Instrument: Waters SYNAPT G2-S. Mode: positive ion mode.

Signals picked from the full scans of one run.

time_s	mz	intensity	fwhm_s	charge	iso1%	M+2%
103	540.817	2.4e2	7	-	-	-
103	292.902	2.1e2	7	-	-	-
103	199.180	2.0e2	11	-	-	-
103	148.019	1.9e2	7	-	-	-
103	404.868	1.8e2	14	-	-	-
104	204.064	5.2e2	15	-	-	-
104	462.851	4.5e2	9	-	-	-
104	269.009	4.0e2	19	-	-	-
104	192.035	3.5e2	8	-	-	-
104	420.874	3.3e2	10	-	-	-
104	217.940	3.1e2	63	-	-	-
104	486.872	2.6e2	6	-	-	-
104	256.917	2.4e2	12	-	-	-
104	111.969	2.3e2	19	-	-	-
105	198.956	4.4e2	26	-	-	-
105	223.962	4.3e2	10	-	-	-
105	316.212	3.8e2	16	-	-	-
105	212.932	2.7e2	12	-	-	-
105	282.040	2.0e2	6	-	-	-
106	284.926	5.8e2	9	-	-	-
106	234.055	5.0e2	19	-	-	-
106	238.982	3.8e2	7	-	-	-
106	278.919	3.7e2	20	-	-	-
106	292.995	3.2e2	10	-	-	-
106	516.867	3.2e2	7	-	-	-
106	330.931	3.0e2	39	-	-	-
106	372.895	2.9e2	17	-	-	-
106	118.981	2.7e2	15	-	-	-
106	281.984	2.7e2	17	-	-	-
108	279.006	4.5e2	14	-	-	-
108	378.897	4.5e2	14	-	-	-
108	231.972	4.3e2	34	-	-	-
108	356.984	4.1e2	8	-	-	-
108	576.817	3.3e2	13	-	-	-
108	336.933	3.3e2	22	-	-	-
108	356.941	3.2e2	13	-	-	-
108	177.051	3.0e2	10	-	-	-
108	635.776	2.8e2	45	-	-	-
108	162.949	2.2e2	11	-	-	-
109	498.835	6.0e2	33	-	-	-
109	231.973	5.7e2	6	-	-	-
109	206.991	5.3e2	21	-	-	-
109	394.974	3.9e2	21	-	-	-
109	193.028	3.4e2	22	-	-	-
109	283.888	3.4e2	21	-	-	-
109	178.011	3.1e2	15	-	-	-
109	374.902	2.9e2	6	-	-	-
109	193.046	2.8e2	10	-	-	-
109	112.967	2.3e2	7	-	-	-
109	336.889	2.3e2	14	-	-	-
109	314.917	2.0e2	8	-	-	-
109	308.889	2.0e2	8	-	-	-
110	328.931	5.5e2	13	-	-	-
110	178.959	4.9e2	16	-	-	-
110	131.930	4.0e2	26	-	-	-
110	134.969	3.6e2	18	-	-	-
110	394.890	3.1e2	21	-	-	-
110	265.973	2.9e2	10	-	-	-
110	426.947	2.8e2	8	-	-	-
110	346.895	2.8e2	5	-	-	-
110	434.847	2.6e2	26	-	-	-
110	456.869	2.5e2	8	-	-	-
110	158.963	2.5e2	15	-	-	-
111	366.875	4.4e2	4	-	-	-
111	250.927	3.7e2	15	-	-	-
111	329.886	3.3e2	8	-	-	-
111	272.889	3.2e2	8	-	-	-
111	267.063	2.8e2	15	-	-	-
111	431.886	2.3e2	7	-	-	-
111	546.847	1.6e2	8	-	-	-
112	220.022	4.9e2	22	-	-	-
112	228.932	4.3e2	4	-	-	-
112	339.932	2.8e2	5	-	-	-
112	199.181	2.5e2	6	-	-	-
112	365.924	1.8e2	7	-	-	-
113	327.922	5.8e2	28	-	-	-
113	301.923	4.9e2	27	-	-	-
113	221.039	4.6e2	56	-	-	-
113	424.848	3.3e2	11	-	-	-
113	214.927	3.3e2	19	-	-	-
113	242.952	2.8e2	11	-	-	-
113	126.972	1.7e2	7	-	-	-
114	317.935	4.3e2	25	-	-	-
114	432.872	4.2e2	14	-	-	-
114	294.921	4.0e2	14	-	-	-
114	270.918	2.9e2	18	-	-	-
114	138.977	2.7e2	9	-	-	-
114	407.950	1.8e2	7	-	-	-
115	372.904	4.6e2	10	-	-	-
115	512.822	3.0e2	16	-	-	-
115	163.996	2.7e2	4	-	-	-
115	302.934	2.7e2	6	-	-	-
115	328.919	2.4e2	5	-	-	-
115	255.918	2.2e2	5	-	-	-
115	366.900	1.7e2	7	-	-	-
115	173.993	1.6e2	7	-	-	-
116	131.063	5.7e2	25	-	-	-
116	430.887	5.2e2	7	-	-	-
116	439.871	5.1e2	5	-	-	-
116	146.980	4.2e2	23	-	-	-
